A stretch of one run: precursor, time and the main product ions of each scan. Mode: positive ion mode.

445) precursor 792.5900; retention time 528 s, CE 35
mz:214.9862 h:295 | mz:221.8321 h:324 | mz:238.1230 h:419 | mz:255.1046 h:381 | mz:265.2200 h:406 | mz:279.8860 h:336 | mz:279.9626 h:383 | mz:283.7545 h:999 | mz:323.3511 h:387 | mz:354.8433 h:353 | mz:362.0443 h:374 | mz:366.0324 h:309 | mz:372.0294 h:388 | mz:417.8188 h:378 | mz:437.9287 h:356 | mz:442.6805 h:391 | mz:465.1135 h:357 | mz:480.3727 h:351 | mz:497.2863 h:378 | mz:601.4852 h:378 | mz:618.8790 h:349 | mz:643.4649 h:356 | mz:700.1277 h:334 | mz:742.1758 h:425

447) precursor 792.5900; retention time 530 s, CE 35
mz:207.1098 h:564 | mz:210.1313 h:545 | mz:218.0876 h:589 | mz:224.0694 h:560 | mz:239.7857 h:466 | mz:254.9259 h:576 | mz:265.3023 h:482 | mz:283.3474 h:581 | mz:283.7539 h:999 | mz:314.7027 h:652 | mz:325.9641 h:492 | mz:359.8611 h:525 | mz:386.8667 h:614 | mz:403.2037 h:533 | mz:436.9356 h:572 | mz:437.9025 h:545 | mz:440.6745 h:463 | mz:501.6900 h:526 | mz:572.4004 h:547 | mz:678.3715 h:584 | mz:738.6727 h:599 | mz:757.1534 h:563 | mz:781.9880 h:492

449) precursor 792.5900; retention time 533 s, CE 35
mz:212.0641 h:390 | mz:215.8690 h:406 | mz:273.7546 h:353 | mz:283.7548 h:999 | mz:364.0576 h:385 | mz:380.8643 h:345 | mz:383.6718 h:376 | mz:397.3479 h:350 | mz:454.5075 h:339 | mz:536.7975 h:397 | mz:562.1694 h:411 | mz:569.8176 h:322 | mz:585.3777 h:355 | mz:648.7764 h:344 | mz:684.3698 h:382 | mz:692.5381 h:399 | mz:712.2613 h:337 | mz:716.3865 h:371 | mz:748.6591 h:332

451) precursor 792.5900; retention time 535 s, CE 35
mz:221.2451 h:337 | mz:260.2696 h:313 | mz:261.9601 h:391 | mz:266.1360 h:352 | mz:281.0491 h:282 | mz:283.7548 h:999 | mz:344.3769 h:298 | mz:357.3380 h:362 | mz:379.2136 h:335 | mz:384.3612 h:305 | mz:442.0735 h:349 | mz:787.3141 h:393

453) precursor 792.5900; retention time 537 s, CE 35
mz:210.8741 h:401 | mz:255.7652 h:429 | mz:273.8949 h:398 | mz:277.8547 h:506 | mz:278.2247 h:378 | mz:278.9319 h:410 | mz:283.7537 h:999 | mz:285.2588 h:467 | mz:301.2763 h:479 | mz:322.1990 h:426 | mz:348.3141 h:419 | mz:353.9135 h:407 | mz:369.9679 h:424 | mz:398.3184 h:451 | mz:406.2963 h:401 | mz:419.0982 h:406 | mz:429.1888 h:457 | mz:447.2344 h:430 | mz:487.2719 h:527 | mz:530.7798 h:409 | mz:728.7938 h:440 | mz:784.6378 h:511

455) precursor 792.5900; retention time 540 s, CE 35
mz:236.7996 h:686 | mz:274.3420 h:728 | mz:279.9105 h:812 | mz:283.7544 h:999 | mz:331.2858 h:658 | mz:356.4225 h:613 | mz:393.4213 h:729 | mz:397.2329 h:709 | mz:425.9672 h:662 | mz:429.1959 h:666 | mz:435.7286 h:640 | mz:467.2911 h:684 | mz:522.4551 h:558 | mz:556.3651 h:619 | mz:603.4594 h:650

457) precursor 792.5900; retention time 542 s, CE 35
mz:211.7643 h:310 | mz:212.0750 h:313 | mz:215.1264 h:308 | mz:235.9027 h:388 | mz:253.0465 h:379 | mz:266.0291 h:349 | mz:266.8931 h:352 | mz:283.7543 h:999 | mz:314.9807 h:333 | mz:318.9672 h:344 | mz:333.9005 h:399 | mz:340.1844 h:410 | mz:390.1646 h:306 | mz:407.0380 h:356 | mz:429.0737 h:372 | mz:445.9067 h:329 | mz:447.4176 h:315 | mz:459.8238 h:394 | mz:465.0842 h:364 | mz:480.8979 h:378 | mz:516.0223 h:365 | mz:516.7479 h:421 | mz:570.2880 h:431 | mz:603.5120 h:339 | mz:715.0046 h:320 | mz:750.2578 h:330

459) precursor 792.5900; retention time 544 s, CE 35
mz:241.2384 h:489 | mz:268.9658 h:629 | mz:281.9348 h:535 | mz:283.3027 h:478 | mz:283.7547 h:999 | mz:289.9076 h:562 | mz:330.0333 h:477 | mz:330.3991 h:524 | mz:345.9474 h:511 | mz:405.0115 h:575 | mz:476.4028 h:535 | mz:484.3536 h:611 | mz:679.3532 h:654 | mz:715.4240 h:564

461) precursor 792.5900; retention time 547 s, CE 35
mz:223.0117 h:540 | mz:226.1945 h:587 | mz:256.0671 h:758 | mz:276.0503 h:594 | mz:283.7540 h:999 | mz:304.0578 h:624 | mz:340.2010 h:573 | mz:369.9268 h:577 | mz:408.6503 h:681 | mz:421.1331 h:562 | mz:425.1856 h:672 | mz:437.7239 h:517 | mz:464.9324 h:627 | mz:489.1961 h:560 | mz:550.0629 h:700 | mz:551.3056 h:598 | mz:597.4028 h:549 | mz:663.1785 h:561 | mz:666.1833 h:559 | mz:706.6508 h:551 | mz:730.0385 h:563

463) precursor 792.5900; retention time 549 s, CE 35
mz:226.1574 h:721 | mz:248.1483 h:757 | mz:283.7542 h:994 | mz:315.8127 h:768 | mz:361.9890 h:658 | mz:429.1786 h:999 | mz:437.7192 h:903 | mz:473.3907 h:716 | mz:489.7867 h:877 | mz:524.0618 h:758 | mz:606.0788 h:772 | mz:610.8987 h:837 | mz:682.3619 h:815 | mz:692.9857 h:813 | mz:738.5723 h:820 | mz:762.8237 h:756 | mz:764.0666 h:891

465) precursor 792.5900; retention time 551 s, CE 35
mz:283.7545 h:999 | mz:296.1825 h:448 | mz:297.2928 h:457 | mz:331.9755 h:416 | mz:392.2976 h:417 | mz:422.5089 h:438 | mz:444.9669 h:417 | mz:456.0612 h:476 | mz:532.0029 h:452 | mz:537.4277 h:453 | mz:538.9818 h:510 | mz:647.3546 h:457 | mz:661.6534 h:473 | mz:777.2057 h:443

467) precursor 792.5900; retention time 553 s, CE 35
mz:210.9011 h:274 | mz:213.9255 h:325 | mz:223.7465 h:344 | mz:283.7547 h:999 | mz:397.1984 h:302 | mz:484.5923 h:362 | mz:508.1543 h:338 | mz:538.8674 h:313 | mz:555.2517 h:310 | mz:562.0667 h:346 | mz:618.0192 h:565 | mz:737.8699 h:327 | mz:785.1186 h:343

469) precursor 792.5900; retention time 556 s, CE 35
mz:221.2448 h:470 | mz:232.7650 h:472 | mz:283.7543 h:999 | mz:336.8439 h:569 | mz:337.9654 h:409 | mz:338.2543 h:411 | mz:376.8407 h:487 | mz:394.3470 h:454 | mz:516.9532 h:507 | mz:517.4261 h:446 | mz:539.8622 h:500 | mz:618.1768 h:518 | mz:632.6342 h:426 | mz:676.0118 h:553 | mz:750.0533 h:508

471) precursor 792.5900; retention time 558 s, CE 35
mz:243.0948 h:325 | mz:253.7249 h:322 | mz:265.1190 h:300 | mz:283.7555 h:999 | mz:301.0140 h:315 | mz:302.3519 h:299 | mz:344.0398 h:298 | mz:376.7465 h:309 | mz:429.1884 h:393 | mz:437.8950 h:346 | mz:442.6840 h:358 | mz:543.7529 h:345 | mz:596.3738 h:346

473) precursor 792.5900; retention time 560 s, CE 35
mz:229.0964 h:316 | mz:231.7911 h:337 | mz:238.1193 h:380 | mz:238.9571 h:294 | mz:246.9419 h:339 | mz:259.8510 h:410 | mz:283.7546 h:999 | mz:293.8769 h:306 | mz:314.7330 h:324 | mz:315.3207 h:391 | mz:317.3799 h:327 | mz:325.6536 h:300 | mz:346.9307 h:390 | mz:347.1218 h:343 | mz:392.9845 h:297 | mz:415.7004 h:295 | mz:415.7186 h:297 | mz:419.8496 h:387 | mz:429.1886 h:356 | mz:484.5667 h:361 | mz:490.2470 h:349 | mz:549.3619 h:361 | mz:579.5016 h:290 | mz:665.6077 h:340 | mz:676.1442 h:295

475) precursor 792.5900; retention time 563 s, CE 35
mz:236.9347 h:706 | mz:255.9814 h:688 | mz:262.8950 h:706 | mz:263.1020 h:726 | mz:283.7564 h:999 | mz:385.3126 h:854 | mz:529.2872 h:722 | mz:634.0953 h:701 | mz:638.6924 h:733 | mz:639.9211 h:667 | mz:640.7755 h:693 | mz:711.8266 h:703 | mz:739.9088 h:724 | mz:754.9264 h:676 | mz:758.2768 h:682 | mz:780.7523 h:669

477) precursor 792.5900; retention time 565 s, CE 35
mz:227.8696 h:316 | mz:238.0670 h:317 | mz:268.8149 h:287 | mz:283.7547 h:738 | mz:321.2903 h:258 | mz:417.0128 h:346 | mz:442.7074 h:418 | mz:502.9615 h:289 | mz:525.4088 h:304 | mz:634.0828 h:299 | mz:717.3132 h:442 | mz:729.4092 h:306 | mz:733.5181 h:999

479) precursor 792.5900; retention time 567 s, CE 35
mz:212.1255 h:170 | mz:231.7659 h:154 | mz:283.7549 h:541 | mz:301.7066 h:168 | mz:313.6728 h:165 | mz:314.9941 h:174 | mz:319.7999 h:180 | mz:323.8614 h:154 | mz:387.8763 h:170 | mz:498.3603 h:166 | mz:500.6561 h:177 | mz:507.4924 h:182 | mz:566.4078 h:194 | mz:603.5042 h:214 | mz:606.5745 h:158 | mz:609.5253 h:213 | mz:666.4030 h:169 | mz:695.0497 h:207 | mz:702.3580 h:192 | mz:733.5156 h:999

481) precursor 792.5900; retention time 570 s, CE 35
mz:221.2725 h:150 | mz:224.1513 h:148 | mz:283.7556 h:472 | mz:292.8630 h:132 | mz:302.7228 h:139 | mz:315.7501 h:131 | mz:339.2127 h:127 | mz:376.7194 h:172 | mz:387.8923 h:141 | mz:429.9303 h:124 | mz:496.6754 h:128 | mz:503.9851 h:145 | mz:649.0976 h:163 | mz:695.3453 h:114 | mz:733.5172 h:999 | mz:754.2394 h:140 | mz:780.6665 h:129 | mz:787.6239 h:182

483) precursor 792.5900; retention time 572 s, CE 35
mz:213.8128 h:476 | mz:254.3089 h:524 | mz:283.7553 h:967 | mz:360.3135 h:536 | mz:474.7138 h:498 | mz:488.0953 h:519 | mz:514.1452 h:540 | mz:547.8505 h:511 | mz:581.2639 h:400 | mz:733.5145 h:999

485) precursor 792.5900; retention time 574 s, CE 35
mz:205.9168 h:457 | mz:231.7482 h:435 | mz:283.7555 h:857 | mz:302.3068 h:478 | mz:322.7515 h:422 | mz:359.7726 h:454 | mz:362.4225 h:425 | mz:382.4082 h:458 | mz:397.3009 h:430 | mz:439.8468 h:423 | mz:478.8245 h:394 | mz:545.9024 h:560 | mz:581.2440 h:414 | mz:617.0074 h:465 | mz:644.9131 h:492 | mz:651.5379 h:792 | mz:691.5489 h:468 | mz:733.5176 h:999

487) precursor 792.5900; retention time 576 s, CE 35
mz:262.0811 h:290 | mz:283.7539 h:914 | mz:285.9820 h:337 | mz:329.8884 h:310 | mz:333.2331 h:320 | mz:360.0774 h:296 | mz:455.2701 h:339 | mz:464.7895 h:322 | mz:587.9103 h:322 | mz:612.7762 h:302 | mz:619.8604 h:321 | mz:651.5363 h:999

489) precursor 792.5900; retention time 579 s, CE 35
mz:245.3108 h:406 | mz:254.8216 h:352 | mz:282.9832 h:357 | mz:283.7552 h:999 | mz:293.9696 h:376 | mz:329.2802 h:362 | mz:332.6589 h:346 | mz:383.9517 h:359 | mz:429.1936 h:550 | mz:442.6993 h:356 | mz:455.3765 h:307 | mz:489.0136 h:425 | mz:633.8109 h:477 | mz:651.3192 h:386 | mz:703.2031 h:385 | mz:746.1054 h:357 | mz:787.9327 h:342

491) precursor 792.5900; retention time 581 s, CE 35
mz:208.8416 h:534 | mz:219.8756 h:555 | mz:224.0345 h:511 | mz:242.1207 h:513 | mz:270.7444 h:580 | mz:283.7554 h:999 | mz:380.6564 h:614 | mz:385.2479 h:534 | mz:417.8503 h:639 | mz:429.1908 h:711 | mz:462.5256 h:552 | mz:481.1608 h:524 | mz:576.5817 h:527 | mz:688.8237 h:596 | mz:689.2195 h:563 | mz:704.7853 h:566 | mz:744.0016 h:545 | mz:787.0380 h:661

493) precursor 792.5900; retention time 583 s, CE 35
mz:234.0045 h:409 | mz:238.2099 h:387 | mz:253.0994 h:400 | mz:264.0709 h:411 | mz:268.1537 h:351 | mz:283.7550 h:999 | mz:396.0215 h:427 | mz:442.6865 h:464 | mz:483.9008 h:400 | mz:496.7429 h:318 | mz:525.0670 h:355 | mz:574.4471 h:402 | mz:595.2048 h:408 | mz:618.0404 h:460 | mz:646.6469 h:543 | mz:651.5399 h:815 | mz:668.3969 h:383 | mz:745.5007 h:447

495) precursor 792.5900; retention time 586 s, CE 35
mz:206.2107 h:353 | mz:227.8410 h:380 | mz:244.2982 h:310 | mz:283.7556 h:560 | mz:310.9236 h:317 | mz:367.2621 h:380 | mz:400.9021 h:380 | mz:409.7872 h:373 | mz:416.2754 h:320 | mz:537.0464 h:360 | mz:539.4535 h:379 | mz:627.7079 h:325 | mz:651.5356 h:999 | mz:654.7452 h:415 | mz:735.7617 h:342 | mz:745.2443 h:319

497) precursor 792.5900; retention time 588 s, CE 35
mz:215.1634 h:141 | mz:256.2860 h:139 | mz:312.9596 h:152 | mz:315.3241 h:155 | mz:356.1321 h:140 | mz:374.0049 h:168 | mz:505.2932 h:155 | mz:542.7946 h:142 | mz:544.8288 h:163 | mz:581.6718 h:170 | mz:582.4209 h:149 | mz:585.5721 h:130 | mz:598.0878 h:150 | mz:623.2560 h:155 | mz:634.6596 h:162 | mz:641.6672 h:158 | mz:651.5372 h:999 | mz:668.9977 h:134 | mz:712.9697 h:153 | mz:757.5349 h:137 | mz:780.7369 h:185

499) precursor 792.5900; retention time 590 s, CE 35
mz:220.8748 h:136 | mz:248.9332 h:162 | mz:277.7816 h:158 | mz:283.7551 h:361 | mz:292.1906 h:149 | mz:309.0832 h:156 | mz:312.8168 h:191 | mz:332.2698 h:146 | mz:429.1893 h:187 | mz:484.1282 h:156 | mz:651.5365 h:999

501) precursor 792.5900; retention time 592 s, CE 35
mz:240.0778 h:453 | mz:253.0606 h:403 | mz:282.2812 h:412 | mz:283.7549 h:999 | mz:322.3260 h:339 | mz:323.3370 h:376 | mz:336.7977 h:359 | mz:366.8914 h:402 | mz:437.3353 h:404 | mz:437.9037 h:447 | mz:458.3589 h:351 | mz:494.5396 h:375 | mz:499.6589 h:343 | mz:572.7839 h:367 | mz:593.8950 h:340 | mz:619.7686 h:395 | mz:651.5378 h:871 | mz:681.5970 h:447 | mz:782.2320 h:355

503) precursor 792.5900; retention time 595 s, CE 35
mz:211.9073 h:615 | mz:233.9770 h:820 | mz:280.1368 h:625 | mz:283.7558 h:999 | mz:310.0885 h:536 | mz:314.3496 h:572 | mz:410.9543 h:609 | mz:442.6789 h:921 | mz:452.0802 h:592 | mz:488.1524 h:565 | mz:582.7112 h:623 | mz:620.9412 h:665 | mz:735.7637 h:582 | mz:759.9842 h:569 | mz:770.2126 h:829

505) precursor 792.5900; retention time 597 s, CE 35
mz:205.1610 h:513 | mz:206.7958 h:529 | mz:219.9051 h:520 | mz:236.2121 h:531 | mz:243.2269 h:487 | mz:281.9112 h:576 | mz:283.7563 h:798 | mz:292.9837 h:545 | mz:378.3848 h:581 | mz:384.1792 h:509 | mz:414.0259 h:538 | mz:416.2020 h:680 | mz:429.1774 h:999 | mz:437.9011 h:676 | mz:496.8913 h:591 | mz:674.1505 h:548

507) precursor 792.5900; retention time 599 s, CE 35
mz:218.1024 h:253 | mz:219.1658 h:284 | mz:226.2509 h:333 | mz:268.9055 h:316 | mz:269.1853 h:289 | mz:275.8381 h:289 | mz:283.7549 h:999 | mz:286.2530 h:291 | mz:295.1221 h:329 | mz:296.2872 h:307 | mz:309.7226 h:305 | mz:327.0339 h:342 | mz:327.2711 h:300 | mz:429.1711 h:517 | mz:473.6787 h:301 | mz:700.2369 h:274

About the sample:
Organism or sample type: Homo sapiens
Acquired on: Thermo LTQ XL
Method: reversed phase C18 UPLC, LTQ XL
Material: lung tissue
Run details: chromatography: Reversed phase; ACQUITY UPLC BEH C18 (50 x 2.1mm,1.7um)
Project: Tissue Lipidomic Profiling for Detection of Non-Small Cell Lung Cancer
